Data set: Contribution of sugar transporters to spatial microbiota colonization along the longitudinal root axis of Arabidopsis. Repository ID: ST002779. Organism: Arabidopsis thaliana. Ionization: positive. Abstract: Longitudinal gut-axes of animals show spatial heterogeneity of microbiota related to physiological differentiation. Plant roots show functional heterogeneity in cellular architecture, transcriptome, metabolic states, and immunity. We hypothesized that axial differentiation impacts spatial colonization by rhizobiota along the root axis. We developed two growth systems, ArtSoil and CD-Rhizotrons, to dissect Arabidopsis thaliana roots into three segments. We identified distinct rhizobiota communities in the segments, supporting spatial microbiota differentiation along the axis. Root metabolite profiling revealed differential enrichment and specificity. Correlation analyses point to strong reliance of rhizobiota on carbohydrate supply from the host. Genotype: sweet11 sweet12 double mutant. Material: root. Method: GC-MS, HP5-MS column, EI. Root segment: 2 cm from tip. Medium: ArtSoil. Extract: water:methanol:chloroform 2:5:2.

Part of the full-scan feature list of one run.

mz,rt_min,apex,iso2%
172.0,12.67,4.3e3,-
244.1,12.67,3.5e3,-
102.0,12.67,3.1e3,-
84.0,12.67,3.0e3,-
246.1,12.67,2.9e3,-
125.0,12.67,2.0e3,-
199.0,12.67,1.9e3,-
260.0,12.67,1.9e3,-
103.0,12.67,1.0e4,-
72.0,12.67,6.0e3,-
259.1,12.67,4.0e3,-
144.0,12.67,4.0e3,-
214.1,12.67,3.5e3,-
316.1,12.67,3.3e3,18
174.0,12.67,2.8e3,-
160.0,12.67,2.6e3,-
98.0,12.67,2.4e3,-
335.1,12.67,2.1e3,-
242.0,12.67,2.0e3,-
336.1,12.67,1.9e3,22
305.1,12.68,4.1e3,-
221.0,12.68,3.1e3,-
271.0,12.68,8.0e3,17
408.1,12.68,2.3e3,-
212.1,12.74,3.5e3,-
174.0,12.75,3.7e3,-
197.1,12.79,7.2e3,-
212.1,12.79,4.5e3,-
155.0,12.79,3.8e3,-
71.0,12.80,2.0e3,-
160.0,12.82,3.7e3,-
189.1,12.82,6.3e3,-
205.1,12.82,4.9e3,-
277.1,12.82,4.0e3,16
191.0,12.82,3.1e3,-
89.0,12.82,2.4e3,-
233.1,12.82,2.1e3,-
190.0,12.82,1.9e3,-
416.2,12.83,3.1e3,21
239.0,12.83,2.5e3,-
169.0,12.83,2.2e3,-
313.0,12.83,2.1e3,24
204.0,12.84,4.6e3,-
158.1,12.85,2.3e3,-
157.1,12.86,3.8e3,-
84.0,12.86,3.6e3,-
90.0,12.86,3.1e3,-
229.1,12.86,2.3e3,-
156.1,12.86,1.2e4,-
155.1,12.86,1.0e4,-
83.1,12.86,3.4e3,-
243.1,12.86,3.6e3,-
166.0,12.90,4.0e3,-
128.1,12.90,7.7e3,-
116.0,12.90,6.9e3,-
85.0,12.90,4.5e3,-
109.0,12.90,3.0e3,-
232.1,12.90,2.9e3,-
224.0,12.90,2.9e3,-
181.0,12.90,2.8e3,-
255.1,12.90,2.0e3,-
183.0,12.90,2.0e3,-
203.1,12.91,2.1e3,-
165.0,12.91,3.2e3,-
292.2,12.92,1.7e4,8
129.0,12.92,8.9e3,-
221.1,12.92,7.5e3,9
145.1,12.92,3.9e3,-
288.1,12.92,3.0e3,11
306.1,12.92,3.0e3,-
261.1,12.92,2.9e3,-
205.0,12.92,2.2e3,-
275.1,12.92,4.5e3,-
189.0,12.96,5.8e3,-
99.1,12.96,4.6e3,-
231.1,12.96,4.6e3,-
128.0,12.96,4.5e3,-
83.1,12.96,4.2e3,-
179.1,12.96,3.0e3,-
81.0,12.96,2.4e3,-
142.0,12.96,1.9e3,-
138.1,12.96,1.9e3,-
160.1,12.96,9.1e3,-
230.1,12.96,6.3e3,-
102.0,12.96,5.7e3,-
137.1,12.96,3.6e3,-
96.1,12.96,3.0e3,-
180.1,12.96,2.9e3,-
82.0,12.96,2.5e3,-
109.1,12.96,2.3e3,-
67.0,12.96,2.3e3,-
362.2,12.97,5.5e3,23
123.1,12.97,4.2e3,-
98.1,12.97,3.0e3,-
258.1,12.97,3.0e3,-
305.1,12.97,2.6e3,-
161.0,12.97,2.4e3,-
144.1,12.97,2.3e3,-
95.0,12.97,2.2e3,-
124.1,12.97,2.0e3,-
125.1,12.97,2.0e3,-
143.0,12.97,1.9e3,-
151.1,12.97,1.9e3,-
321.1,12.97,5.1e3,-
111.0,12.97,3.1e3,-
245.0,12.98,3.0e3,-
232.1,12.98,2.9e3,-
257.1,12.98,3.0e3,-
345.1,12.99,9.2e3,19
255.1,12.99,8.3e3,-
360.1,12.99,2.4e3,-
309.1,12.99,3.1e3,-
307.1,13.00,2.9e3,-
319.1,13.01,2.7e3,-
114.1,13.02,9.5e3,-
86.0,13.02,4.9e3,-
84.1,13.02,3.3e3,-
98.0,13.02,3.2e3,-
113.1,13.02,1.0e4,-
267.0,13.02,3.4e3,-
224.0,13.02,2.5e3,-
236.0,13.02,2.1e3,19
139.0,13.02,2.1e3,-
190.0,13.03,2.2e3,-
191.1,13.04,1.1e4,14
129.0,13.04,1.0e4,-
161.0,13.04,2.6e3,-
155.0,13.04,2.4e3,-
171.0,13.04,2.3e3,-
333.2,13.04,1.4e4,17
189.1,13.04,8.5e3,-
243.1,13.04,4.5e3,-
143.0,13.04,4.4e3,-
244.1,13.04,2.4e3,-
142.0,13.04,2.1e3,-
261.1,13.04,2.6e3,-
260.1,13.05,1.0e4,-
128.0,13.05,3.3e3,-
242.2,13.06,9.4e3,-
70.0,13.06,3.5e3,-
157.0,13.07,2.7e3,-
221.1,13.07,1.4e4,14
207.0,13.08,7.7e3,14
295.1,13.08,5.1e3,23
281.0,13.08,4.4e3,-
369.0,13.08,2.8e3,20
340.9,13.08,2.4e3,-
269.1,13.09,2.1e3,-
212.1,13.13,7.7e3,-
197.1,13.13,1.3e4,-
153.0,13.14,2.2e3,-
313.0,13.18,2.5e3,-
416.2,13.18,5.5e3,22
430.2,13.20,2.4e3,27
299.0,13.22,3.3e3,-
72.1,13.25,5.4e3,-
202.1,13.25,2.3e3,-
188.1,13.25,4.7e3,-
132.0,13.25,3.7e3,-
304.1,13.25,2.9e3,-
211.0,13.25,2.8e3,-
231.0,13.25,2.3e3,-
329.1,13.25,2.2e3,-
142.0,13.25,1.9e3,-
156.1,13.26,1.4e4,-
157.1,13.26,1.2e4,-
229.1,13.26,1.2e4,-
128.1,13.26,1.2e4,-
190.1,13.26,1.2e4,-
101.0,13.26,7.9e3,-
333.2,13.26,6.7e3,-
216.1,13.26,6.5e3,-
305.1,13.26,4.5e3,-
143.0,13.26,4.1e3,-
230.0,13.26,3.9e3,-
344.1,13.26,3.5e3,-
163.0,13.26,2.9e3,-
161.0,13.26,2.9e3,-
135.0,13.26,2.9e3,-
177.0,13.26,2.9e3,-
158.0,13.26,2.7e3,-
139.0,13.26,2.6e3,-
345.1,13.26,2.3e3,-
301.1,13.26,2.1e3,-
243.1,13.26,1.8e4,22
332.1,13.26,1.7e4,-
155.1,13.26,1.7e4,-
130.1,13.26,1.1e4,-
306.1,13.26,6.4e3,-
422.2,13.26,6.2e3,17
291.1,13.26,5.9e3,26
116.0,13.26,5.9e3,-
89.0,13.26,5.0e3,-
113.0,13.26,3.7e3,-
115.0,13.26,3.7e3,-
102.0,13.26,3.4e3,-
334.1,13.26,3.4e3,-
395.1,13.26,2.7e3,24
145.0,13.26,2.6e3,-
172.0,13.26,2.5e3,-
